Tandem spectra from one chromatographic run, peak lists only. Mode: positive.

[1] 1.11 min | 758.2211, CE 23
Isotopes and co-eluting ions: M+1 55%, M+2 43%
149.045 122
167.056 102
202.089 73
221.085 160
225.044 83
228.968 93
239.095 162
272.005 51
281.051 357
295.103 65
299.061 999
341.019 137
355.070 434
359.030 267
415.036 450
429.088 626
503.107 522
758.217 106

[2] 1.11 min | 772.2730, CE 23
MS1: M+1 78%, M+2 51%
122.983 928
215.917 808
221.084 999
382.809 837
681.468 839
685.088 805

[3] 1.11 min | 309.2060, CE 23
102.122 873
116.998 925
158.022 933
195.102 999
203.013 949

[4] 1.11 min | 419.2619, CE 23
54.986 758
78.895 838
137.035 811
197.791 688
228.963 999

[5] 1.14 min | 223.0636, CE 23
62.084 120
208.992 137
209.004 131
223.064 999

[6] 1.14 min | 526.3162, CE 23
55.949 801
60.253 937
74.916 791
86.293 788
108.351 999
174.671 941
184.298 712
280.482 798

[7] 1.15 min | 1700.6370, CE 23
651.457 792
695.188 999
1108.968 822
1375.436 841

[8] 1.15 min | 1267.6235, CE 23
146.307 999
172.674 864
179.315 963
201.234 869
804.168 945
915.958 969

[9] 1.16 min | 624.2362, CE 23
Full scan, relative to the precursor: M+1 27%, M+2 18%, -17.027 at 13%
66.357 978
67.818 939
77.428 999
117.655 919
147.430 883
211.075 978

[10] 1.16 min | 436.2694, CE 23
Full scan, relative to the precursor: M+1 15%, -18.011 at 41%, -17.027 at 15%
71.102 834
95.949 937
135.108 999
135.141 818
209.126 824
228.964 924
229.045 913
243.228 880
259.260 853
264.253 921
348.337 867
354.318 987
420.930 880

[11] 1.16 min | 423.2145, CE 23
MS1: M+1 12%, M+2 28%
50.936 544
104.055 657
228.960 999
321.932 578

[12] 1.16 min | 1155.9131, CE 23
221.949 883
228.964 918
229.184 931
265.164 928
402.747 871
421.049 811
613.775 852
949.243 999

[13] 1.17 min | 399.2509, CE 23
50.988 783
59.913 999
130.039 829
170.217 990
308.752 997

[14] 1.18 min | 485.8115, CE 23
88.874 689
114.868 757
161.154 779
162.022 999
250.154 737
310.172 730
340.978 712

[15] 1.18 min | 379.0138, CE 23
62.748 503
83.292 495
87.651 512
107.901 524
116.285 516
116.762 501
165.765 509
202.089 999
217.487 551
228.971 536

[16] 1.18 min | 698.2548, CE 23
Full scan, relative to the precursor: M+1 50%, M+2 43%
162.013 833
203.070 817
357.326 917
374.658 808
380.758 858
406.715 790
432.727 899
528.510 999
571.949 893
637.851 970

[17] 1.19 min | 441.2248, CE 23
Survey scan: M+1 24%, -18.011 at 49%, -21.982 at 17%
71.935 29
108.132 32
210.121 31
288.860 33
441.225 999

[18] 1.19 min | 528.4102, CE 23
63.217 816
67.188 725
77.496 845
111.053 814
203.247 788
205.609 852
279.825 843
309.639 791
451.581 999

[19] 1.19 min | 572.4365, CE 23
238.909 946
254.120 919
297.773 929
465.762 999
555.410 964
558.810 955

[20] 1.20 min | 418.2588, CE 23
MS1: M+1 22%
62.897 962
67.085 999
236.929 875
354.916 942

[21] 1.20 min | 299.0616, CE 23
100.109 361
189.236 396
199.075 407
201.071 422
225.128 780
299.062 999

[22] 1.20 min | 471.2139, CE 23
65.905 148
75.047 139
120.162 155
200.160 145
228.960 326
228.974 294
358.037 154
463.469 166
471.213 999

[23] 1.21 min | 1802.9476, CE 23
157.823 631
228.967 999
260.149 739
395.004 632
424.713 627
850.109 647
1055.260 641
1225.447 780
1238.049 627
1352.945 727
1683.810 712
1743.907 631

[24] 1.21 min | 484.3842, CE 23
51.934 999
52.965 908
53.057 831
71.086 784
96.087 781
386.326 901

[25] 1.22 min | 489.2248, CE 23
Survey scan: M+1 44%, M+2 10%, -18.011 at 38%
128.986 57
184.977 54
202.090 108
260.937 62
324.940 72
489.225 999

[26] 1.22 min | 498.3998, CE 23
88.978 278
122.902 283
202.090 446
228.962 999
332.928 218

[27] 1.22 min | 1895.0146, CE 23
174.669 637
202.089 999
227.539 628
350.223 649
438.935 686
654.343 586
891.059 782
1235.892 699
1680.721 716

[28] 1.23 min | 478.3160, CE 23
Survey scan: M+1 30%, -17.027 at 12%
63.944 498
112.865 445
152.089 471
202.090 999
217.096 551
228.963 716
345.413 538
356.348 554

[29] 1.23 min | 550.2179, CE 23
58.941 461
66.913 440
88.978 477
98.061 473
140.914 533
210.816 547
228.963 999
416.817 490

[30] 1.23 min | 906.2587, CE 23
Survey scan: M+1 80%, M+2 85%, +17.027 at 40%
106.873 426
202.090 753
355.070 999
429.091 607

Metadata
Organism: Homo sapiens
Instrument: Thermo Orbitrap Exploris 240
Study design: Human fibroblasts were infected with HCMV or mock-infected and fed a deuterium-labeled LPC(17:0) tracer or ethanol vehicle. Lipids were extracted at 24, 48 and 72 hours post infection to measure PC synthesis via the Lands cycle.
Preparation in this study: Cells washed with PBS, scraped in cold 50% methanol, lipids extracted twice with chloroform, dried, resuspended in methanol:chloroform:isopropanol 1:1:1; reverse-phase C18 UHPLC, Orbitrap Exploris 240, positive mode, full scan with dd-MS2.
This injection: time: 72 hours post infection; strain: HFF-hTERT fibroblasts; material: cultured fibroblast cells; treatment: HCMV infection (TB40/E-GFP)
Study: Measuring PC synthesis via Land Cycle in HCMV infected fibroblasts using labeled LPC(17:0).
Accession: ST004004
